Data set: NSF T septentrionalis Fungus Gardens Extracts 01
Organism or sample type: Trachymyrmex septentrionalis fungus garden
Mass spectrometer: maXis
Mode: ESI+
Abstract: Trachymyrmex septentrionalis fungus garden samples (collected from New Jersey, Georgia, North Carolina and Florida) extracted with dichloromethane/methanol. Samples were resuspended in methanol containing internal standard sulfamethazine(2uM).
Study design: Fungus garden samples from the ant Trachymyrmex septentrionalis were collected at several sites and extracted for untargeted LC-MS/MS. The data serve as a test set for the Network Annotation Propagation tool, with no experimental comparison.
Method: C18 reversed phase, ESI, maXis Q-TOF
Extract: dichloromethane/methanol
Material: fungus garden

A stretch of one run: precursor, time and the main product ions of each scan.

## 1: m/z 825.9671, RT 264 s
233.1210 17
233.9089 14
250.8096 8
290.0662 9
328.8480 13
375.0555 9
454.9587 8
459.1634 15
510.7068 10
522.7253 9
532.1497 7
544.5999 8
544.8997 9
558.7172 12
559.8702 9
564.7564 13
594.9708 10
598.6671 17
602.8270 10
641.8320 14
653.2957 10
664.9117 11
691.8572 11
694.2372 10
705.1239 11
707.7880 13
822.0125 19
825.9734 100

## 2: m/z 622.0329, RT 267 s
178.9031 13
240.9374 17
244.9266 11
319.1913 12
337.1017 11
340.0042 12
358.9228 12
369.0830 17
371.9635 11
375.0088 9
395.8705 14
409.0074 9
411.0436 9
417.0014 12
425.1563 16
439.9783 12
453.3265 10
466.9357 14
479.0023 9
480.8830 15
485.0194 11
488.8426 14
501.0491 11
506.8923 9
516.9047 11
539.9898 10
607.2740 16
622.0312 100

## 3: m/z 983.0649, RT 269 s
430.9038 8
441.7880 17
462.0270 13
515.0414 13
531.0002 18
538.9496 9
564.7811 9
598.1210 12
634.7289 12
635.9182 9
670.6580 10
670.9424 22
684.6783 14
693.9965 9
705.5823 10
729.0481 9
735.7057 7
743.8897 13
754.8419 9
756.9608 13
819.9233 8
834.7491 8
870.5840 8
883.7050 8
921.9471 8
922.0044 100
922.9942 10
979.5574 9

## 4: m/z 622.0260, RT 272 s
240.9172 13
262.9481 9
300.9650 9
307.1840 6
327.0843 18
369.1975 15
375.9266 9
384.8985 7
385.2056 11
411.9254 10
421.0612 8
423.9413 5
427.9510 14
443.0917 7
458.9584 8
463.1205 12
466.1764 9
473.1648 6
478.0031 7
501.9400 8
527.8074 11
540.0081 9
558.0086 22
561.1783 11
567.2469 10
622.0312 100

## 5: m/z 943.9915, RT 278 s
265.1711 5
276.0792 7
368.9787 11
372.8825 6
384.4707 10
409.2505 5
436.9553 4
442.4887 7
480.4892 14
499.9377 4
502.8002 7
568.9282 5
602.8467 7
607.3713 6
647.1792 5
668.6815 6
676.6379 6
677.8245 5
677.9794 8
682.0876 5
752.6059 5
776.8286 8
781.8143 6
789.9705 5
798.5657 6
886.9731 4
904.0493 6
943.9987 100

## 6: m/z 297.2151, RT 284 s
166.8705 18
178.1264 29
195.1191 15
195.1472 100
196.1563 33
197.1539 17
213.1570 10

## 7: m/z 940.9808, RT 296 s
274.0083 84
274.9684 74
359.9594 75
367.9545 90
443.1630 71
460.4688 80
484.7129 84
575.7518 88
584.9246 59
595.7512 57
601.7004 80
605.6947 68
642.6895 67
682.6465 89
683.6430 96
693.0337 71
698.9305 68
708.9540 62
718.0003 57
733.0953 62
762.9255 71
764.9826 61
790.7647 63
799.0109 75
825.3315 74
857.7177 88
902.0118 100
938.4097 94

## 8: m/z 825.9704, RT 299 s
207.9308 11
245.0196 15
316.9014 10
334.3041 21
340.7581 10
412.0575 10
462.7353 12
468.7839 11
470.9777 12
517.9591 13
543.0594 9
553.4556 11
558.9488 9
570.9983 14
579.8770 14
583.9221 9
586.9604 12
595.0715 14
610.9639 11
665.1066 9
683.1058 11
689.8926 15
699.1833 11
702.9786 11
722.9872 11
792.4037 13
822.0096 28
825.9633 100

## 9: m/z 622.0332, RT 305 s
173.0659 8
226.9825 7
227.9616 17
268.0962 15
270.8859 11
271.0796 10
285.9235 10
291.0826 12
315.0455 14
341.1098 12
354.9804 19
379.0117 8
394.8691 11
401.0269 4
415.2650 11
459.1233 5
477.9943 10
503.0457 8
509.0420 9
540.8915 13
559.0464 9
563.2416 11
585.1501 8
617.3093 6
622.0246 100

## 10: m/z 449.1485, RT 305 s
177.0176 7
189.1509 7
211.0538 5
225.1980 8
240.0558 5
251.8954 6
261.9906 7
262.9715 6
274.9185 9
288.9264 4
295.9539 4
299.0904 7
314.8447 6
316.9249 5
332.8835 5
337.0241 100
339.0247 4
340.0249 9
348.2394 9
355.0289 8
356.0376 7
392.1105 5
393.0897 21
412.8514 5
447.2929 10

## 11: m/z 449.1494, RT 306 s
207.1103 7
230.0677 10
236.8930 9
239.0413 8
251.0177 10
260.9965 17
305.9659 14
325.0424 9
327.0247 5
332.9797 5
337.0236 100
338.0292 38
339.0367 5
355.0356 13
367.2621 14
377.0890 5
391.0477 13
393.0867 15
394.0820 7

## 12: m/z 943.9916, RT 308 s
188.9998 8
249.0717 9
251.1256 8
273.2247 6
356.9402 5
357.8903 8
364.1725 6
402.7292 8
421.3463 19
439.3543 7
454.0803 8
474.9445 7
559.2997 7
592.7588 8
600.0092 10
606.9849 10
623.1241 6
648.2914 7
727.2531 7
753.4117 7
756.6224 6
758.8915 6
775.0729 6
793.2899 7
826.9477 8
831.0883 6
902.0057 12
943.9897 100

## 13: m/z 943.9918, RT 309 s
178.1665 6
197.1302 8
239.1744 8
299.0275 6
300.2874 4
337.1003 5
365.0949 7
424.7921 7
426.8180 7
435.2347 8
441.3567 10
442.4053 7
488.9042 10
499.0993 6
590.4971 6
632.6503 10
640.6011 6
682.6305 10
683.2041 5
688.9186 5
707.5394 10
752.0729 7
766.8389 4
782.8389 6
806.8165 5
880.8270 5
940.4811 5
943.9930 100

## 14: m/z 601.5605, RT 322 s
240.2315 100
241.2350 32
271.0060 4
301.2831 37
308.2218 5

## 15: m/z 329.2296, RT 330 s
202.1047 7
227.9211 8
230.9507 6
243.1372 4
249.0650 8
250.9138 10
282.0656 11
327.2614 8
329.2273 100

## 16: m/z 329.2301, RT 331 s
227.0203 14
231.9154 6
232.0527 10
249.1224 6
272.8785 9
277.0572 9
291.1608 5
295.1608 14
295.2056 17
299.1802 13
310.1776 8
312.1939 15
327.1382 5
329.2289 100

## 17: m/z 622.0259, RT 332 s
186.8273 14
198.8960 16
237.0634 14
270.9751 16
342.9635 7
389.8322 12
397.2000 12
404.3443 11
406.9931 14
450.9032 9
456.0414 13
471.9174 19
477.9897 17
490.2346 9
501.7188 16
503.0486 5
511.1120 16
521.6272 9
538.9862 13
540.0206 5
540.6567 14
541.2404 11
542.0443 5
583.1245 13
601.0485 8
612.6793 8
622.0349 100

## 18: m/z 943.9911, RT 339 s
195.0034 8
256.0864 9
282.2746 13
300.2928 9
362.9261 9
364.9214 9
441.0563 7
465.2101 13
490.0064 12
498.9942 12
505.8177 11
565.9638 8
603.9983 11
611.0066 9
617.5463 9
619.1285 9
663.9002 8
697.8165 9
734.8818 8
757.0987 8
762.8441 8
770.9637 14
787.7011 9
814.4108 8
853.4335 11
883.8431 13
941.5587 7
943.9937 100

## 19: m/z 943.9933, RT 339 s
250.1970 11
376.8339 11
385.0050 7
390.9258 9
424.9850 11
438.0171 9
462.9130 8
489.4888 13
507.4936 9
539.4135 9
545.9599 11
572.7365 10
614.0603 7
656.2935 7
673.0639 7
674.9096 7
703.1695 7
736.3814 9
778.0363 7
801.0116 7
856.8930 7
874.1599 10
874.8101 7
893.2251 8
895.1375 8
901.0139 7
922.0314 7
943.9968 100

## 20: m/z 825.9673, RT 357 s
288.8189 12
308.8947 20
336.8602 22
397.1133 15
444.8450 11
457.2047 10
475.2029 11
476.7924 12
478.2210 10
481.4336 18
499.6828 10
525.8377 11
541.2931 10
559.2132 9
670.9719 10
672.0317 12
682.9600 22
690.1616 9
692.9819 10
697.6103 9
708.1000 13
748.0756 11
748.8817 16
750.9386 9
784.0145 9
788.9561 9
822.0038 14
825.9693 100

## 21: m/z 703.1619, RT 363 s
285.0631 4
371.0778 5
389.0479 33
390.0474 9
391.0461 13
407.0565 100
408.0612 20
409.0560 25
410.0590 6

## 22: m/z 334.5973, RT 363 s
156.1910 12
233.1918 17
249.0504 18
267.0531 100
270.2659 20
271.2657 25
285.0679 16
286.0635 30
286.9053 6
309.3324 19
315.2015 17
319.0452 10
327.0514 17
332.1961 17

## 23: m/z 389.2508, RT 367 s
189.0889 5
198.9259 4
215.1257 6
224.9929 8
234.1906 5
236.0865 8
243.0881 6
248.9740 7
282.8409 5
288.1869 5
293.9190 9
318.2037 5
319.1274 4
319.1983 4
332.8264 6
336.7631 4
340.2111 5
375.0231 3
387.1561 5
387.2666 11
389.2526 100

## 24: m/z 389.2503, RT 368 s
185.0779 10
206.8333 6
215.1204 6
251.0703 7
261.1741 8
265.1538 12
298.0919 11
302.8174 7
316.7307 5
325.2023 9
336.2086 10
339.0225 13
342.1442 8
350.8918 8
353.1913 11
355.1447 7
371.0528 6
387.2210 4
389.2546 100

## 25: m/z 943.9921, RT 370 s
187.1035 7
276.9698 9
294.2741 10
297.0403 9
337.0912 10
343.0933 8
354.9352 8
368.2758 10
404.4879 13
498.9760 8
515.6512 10
521.3024 9
587.5743 12
597.1821 9
643.0622 8
670.8748 10
682.6255 10
695.2948 11
718.9910 15
756.2375 12
791.9794 10
792.9233 9
810.9839 9
842.0249 10
866.8351 15
885.3721 8
924.0280 8
943.9955 100

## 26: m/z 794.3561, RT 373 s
176.1398 9
210.1385 8
292.2069 11
344.1498 8
348.9422 10
353.1656 7
353.2236 7
368.9910 6
376.0311 8
457.1147 6
459.2039 6
482.1840 8
497.0863 6
516.1988 8
554.2722 11
571.7490 7
608.9453 6
614.3105 8
615.3171 10
625.0335 9
655.0712 7
674.3201 20
675.3162 6
679.5765 7
734.3340 46
735.3668 12
736.3506 13
794.3568 100

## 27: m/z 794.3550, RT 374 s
209.1315 6
257.1555 6
269.1834 6
286.8897 5
292.2233 5
319.1203 6
326.1428 5
354.2444 5
356.1746 6
358.2548 5
408.8131 5
434.2372 5
455.0469 5
471.0771 6
486.8511 5
487.2105 4
491.0604 7
529.2240 6
589.5193 5
593.0904 6
646.9714 5
674.3049 9
679.0552 5
734.3397 41
735.3365 22
736.3346 5
737.3355 5
794.3570 100

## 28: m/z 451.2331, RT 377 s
172.0889 14
203.1862 6
204.8335 6
215.1463 17
225.1467 8
270.9836 6
307.1956 8
308.2975 16
343.9494 13
371.2725 8
390.3024 7
423.2504 10
449.2173 9
451.2267 100

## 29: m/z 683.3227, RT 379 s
290.0092 8
325.2120 6
369.4252 10
375.1190 10
385.1479 7
495.3288 5
500.0544 6
507.1248 10
511.1420 8
521.3252 7
544.9581 5
545.0749 5
548.1559 6
549.0276 9
557.2509 6
591.9426 6
597.9554 8
615.0746 7
646.1905 6
649.0193 6
661.9839 9
665.4482 8
665.8853 9
672.8492 8
680.4182 7
681.2623 7
681.4175 6
683.3235 100

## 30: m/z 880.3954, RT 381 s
209.9631 16
235.0283 17
312.9546 12
320.8542 21
323.2127 11
327.2250 12
338.9574 10
363.1486 11
377.9619 10
383.2112 13
411.2396 11
454.8076 11
527.9546 12
533.7835 10
534.9346 13
556.9692 10
581.6545 10
640.3408 11
675.1141 12
704.6132 14
717.2944 11
736.4268 10
760.3663 9
770.9877 9
820.3740 49
821.3868 14
864.9665 14
880.3894 100

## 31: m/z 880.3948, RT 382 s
195.0067 9
223.0017 12
263.1066 9
280.9809 9
337.0968 8
363.2173 11
378.2485 10
390.1845 8
391.9977 10
462.2626 9
506.9960 8
525.0156 9
537.4851 8
581.3259 9
596.0814 9
619.1840 9
624.5910 11
637.1486 11
640.3152 8
689.0609 8
703.0201 10
704.3359 10
805.1320 8
820.3601 25
821.3743 22
822.3745 9
826.9825 10
880.3919 100

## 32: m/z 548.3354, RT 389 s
179.0378 17
198.9454 12
217.0262 21
236.2410 11
239.2442 11
256.2628 100
257.2675 27
271.9846 16
276.8900 11
298.2743 12
317.9793 17
336.9385 13
353.3107 9
355.1474 13
388.2776 9
398.2787 10
414.0388 12
431.1252 15
441.3122 11
449.1907 9
451.1446 10
472.2811 11
474.0246 11
475.0472 11
485.2129 15
489.2313 25
503.8761 12
546.4901 13

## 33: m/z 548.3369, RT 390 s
185.0695 7
223.1486 16
234.0546 9
239.2384 12
256.2612 100
263.9935 5
275.0698 9
278.9473 5
280.2695 15
284.2387 12
298.2688 11
313.2921 10
321.0606 16
321.9326 14
338.9510 10
365.1766 4
382.8266 5
383.0164 7
387.7255 6
397.2130 9
434.9375 11
438.2128 15
448.1404 10
489.1408 11
490.0059 11
495.1432 9
542.4613 9

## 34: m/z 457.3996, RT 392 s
215.1317 7
226.8435 8
232.1062 8
266.2506 7
283.2812 8
288.1513 12
301.2640 8
318.1886 12
334.3058 14
335.3137 8
336.3332 7
349.0216 12
351.2127 13
354.3390 9
355.3600 8
376.2203 11
380.3174 29
381.3161 9
398.3255 62
399.1860 11
399.3315 22
401.2470 8
419.1736 9
437.1888 7
441.0817 7
455.2011 9
455.3134 7
457.4006 100

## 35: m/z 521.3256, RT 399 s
179.0316 9
190.0560 5
192.0320 4
204.0286 4
216.1282 4
239.2345 4
240.2460 4
256.2635 100
257.2630 17
275.1134 5
280.2546 4
284.0977 5
298.2738 17
326.2722 4
326.8984 4
363.8426 8
371.7833 5
372.2656 4
377.1991 5
422.2445 4
426.7630 4
463.2181 6
497.3047 5
509.8954 4

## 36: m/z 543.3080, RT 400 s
173.0396 6
201.0259 6
286.1813 4
287.0592 5
294.0834 5
302.9355 6
304.2594 11
308.2583 5
410.2765 9
417.2698 6
422.9133 5
433.9019 9
435.2835 6
436.2964 7
437.2737 5
438.2753 7
439.2646 10
456.2776 42
457.2748 31
481.2106 4
482.2119 5
486.3278 6
487.2357 9
507.3650 4
525.2942 19
526.3042 8
541.2984 5
543.3094 100

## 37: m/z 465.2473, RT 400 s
219.1402 9
230.1051 6
267.1494 6
300.8998 10
301.1971 4
362.9227 3
375.2926 5
385.2943 40
385.4304 3
386.2962 11
387.2960 8
421.2379 6
463.3742 9
465.2449 100

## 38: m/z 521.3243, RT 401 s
179.0390 13
180.0412 5
181.0340 5
190.0161 10
239.2168 4
239.2380 10
256.2624 100
257.2683 8
282.2781 5
284.2361 4
308.2570 6
312.2368 6
313.2327 5
313.2733 5
330.2706 5
366.9559 4
372.2639 5
383.1689 5
388.2967 9
395.2832 5
398.2682 5
428.2551 5
442.5042 5
453.9608 5

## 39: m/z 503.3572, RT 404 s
269.9352 6
284.1199 10
284.2567 7
292.9190 8
300.0748 7
305.2364 3
313.2272 11
341.1070 11
358.7536 8
366.9097 8
383.8545 5
416.1454 6
431.1885 9
454.9419 4
455.1250 5
459.0006 8
463.1921 6
501.3055 7
503.3578 100

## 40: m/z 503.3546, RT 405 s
185.0866 11
219.1890 10
247.0906 11
271.1376 9
295.1696 10
301.0797 9
301.1410 10
311.7726 5
328.2126 7
332.9490 12
357.2413 9
360.8488 12
388.2395 5
407.0596 9
408.8080 8
446.2567 12
503.3592 100

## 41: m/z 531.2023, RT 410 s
205.0181 4
267.0936 9
285.0982 16
287.0973 4
303.1098 22
304.1215 3
377.9654 4
413.1496 40
414.1486 11
433.9668 5
451.3277 4
477.2151 4
495.2254 87
496.2262 35
515.2806 4
531.2034 100

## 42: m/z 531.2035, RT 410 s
170.8501 4
216.1325 3
256.2752 4
267.0875 9
268.0982 3
269.0940 3
280.1536 3
283.1667 4
285.0993 24
295.0613 5
303.1125 5
303.1456 4
304.1089 6
322.8040 5
365.1415 4
395.1293 3
395.1558 5
395.4615 4
413.1505 18
414.1498 9
431.1482 6
432.1564 4
451.0886 4
477.2016 5
495.2255 59
496.2275 33
497.2343 6
531.2020 100

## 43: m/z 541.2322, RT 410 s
212.9990 6
249.0884 4
266.1170 7
267.0862 9
268.0894 4
285.0981 21
301.0572 4
303.1104 8
338.0946 4
344.2115 6
366.1389 4
377.9698 6
385.1884 8
395.1420 5
413.1506 8
425.0313 5
427.1149 5
431.1728 5
431.2427 4
449.1143 4
479.2594 26
480.2719 27
481.2595 12
485.0603 5
495.2245 34
496.2224 6
538.0118 4
541.2323 100

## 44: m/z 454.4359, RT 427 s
215.1140 71
228.0967 98
312.2082 100
314.9627 69
321.2040 76
325.1798 73
341.3445 82
364.2368 91
375.2528 53
385.2867 64
385.6543 32
414.9387 78
435.2668 93
437.4218 60

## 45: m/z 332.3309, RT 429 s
224.8692 5
240.2685 100
241.2682 8
295.0184 7
332.3285 54

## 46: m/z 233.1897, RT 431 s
173.0929 4
174.1377 5
202.1408 5
203.1411 4
204.1469 6
217.1570 100
218.1636 37
219.1708 5
231.1680 6
233.1882 75

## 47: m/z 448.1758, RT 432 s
179.0083 8
185.1376 14
232.0397 12
255.2071 6
256.2245 8
327.1790 7
340.1612 8
357.1666 5
358.1775 7
375.1373 7
393.2043 18
394.1453 6
394.2037 9
404.1867 94
405.1878 12
405.2217 7
406.1890 15
411.1572 14
411.2022 6
412.3700 8
422.1956 10
429.0826 7
433.1395 12
445.2804 7
446.2533 5
448.1772 100

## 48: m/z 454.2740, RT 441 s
207.1518 14
235.1756 12
237.1628 6
239.1449 100
240.1365 9
240.1631 7
251.1236 14
269.1702 12
269.2436 13
281.1438 16
307.0427 15
329.1748 6
343.2141 11
354.3363 15
371.2974 14
372.3001 6
374.7690 5
376.2036 15
393.1989 9
397.2110 8
408.4643 8
410.2884 10
421.1932 9
427.2600 6

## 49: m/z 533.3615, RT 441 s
202.0498 33
238.1148 14
240.9087 13
250.9542 14
256.2645 100
257.2666 27
268.0429 27
280.2575 16
289.1415 18
296.1849 13
298.1649 26
306.7766 14
309.1819 17
336.2120 15
380.2139 14
387.2017 13
409.1964 16
410.2336 20
412.2867 18
421.3076 13
426.3445 18
459.2824 14
468.1524 20
474.2927 16
475.1451 12
481.2592 13
491.1728 14
531.3904 49

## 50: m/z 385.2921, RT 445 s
215.1021 2
218.9637 3
223.1742 3
230.9675 4
255.1419 1
284.8021 2
301.2252 3
306.1146 2
306.9618 1
324.3225 27
325.3242 4
327.2193 2
335.1212 2
338.2388 2
341.1192 15
342.1306 3
347.2303 2
358.0790 1
359.1287 4
368.3388 3
373.2348 2
385.2894 100

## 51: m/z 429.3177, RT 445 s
197.0561 5
202.1045 3
240.9718 3
303.2535 3
310.9721 3
320.9431 4
324.3349 3
327.2742 2
329.1911 4
329.2282 5
341.1198 3
342.1279 2
342.6573 2
377.1850 4
377.2086 3
381.2593 3
382.9969 5
391.1826 12
409.1848 2
417.1608 3
426.3697 4
427.2238 2
429.3192 100
